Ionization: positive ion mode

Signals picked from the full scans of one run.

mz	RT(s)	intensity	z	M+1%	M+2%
568.242	701	6.2e1	-	-	-
571.245	701	3.8e1	-	-	-
542.279	701	3.2e1	-	-	-
243.215	701	2.7e1	-	-	-
128.952	701	2.5e1	-	-	-
542.790	701	2.3e1	-	-	-
309.035	701	2.1e1	-	-	-
128.956	702	3.3e1	-	-	-
184.992	702	3.2e1	-	-	-
182.971	702	3.1e1	-	-	-
141.000	703	1.6e1	-	-	-
338.282	704	2.2e1	-	-	-
141.990	706	1.9e1	-	-	-
313.274	706	1.4e1	-	-	-
524.292	706	2.0e1	-	-	-
350.163	707	1.4e1	-	-	-
113.016	708	1.6e1	-	-	-
524.283	709	2.0e1	-	-	-
184.993	710	2.8e1	-	-	-
223.994	711	2.1e1	-	-	-
336.275	711	2.2e1	-	-	-
504.281	711	2.1e1	-	-	-
158.005	711	1.5e1	-	-	-
508.280	712	2.3e1	-	-	-
560.195	712	2.2e1	-	-	-
130.971	713	2.3e1	-	-	-
112.521	713	1.8e1	-	-	-
313.278	713	1.6e1	-	-	-
545.394	714	2.4e1	-	-	-
563.197	714	1.5e1	-	-	-
141.963	714	4.5e1	-	-	-
128.958	714	2.7e1	-	-	-
478.307	714	2.0e1	-	-	-
471.251	715	5.7e1	-	-	-
490.268	715	4.5e1	-	-	-
128.955	715	2.8e1	-	-	-
529.253	715	2.1e1	-	-	-
140.999	716	1.9e1	-	-	-
223.991	716	1.8e1	-	-	-
491.290	716	1.6e1	-	-	-
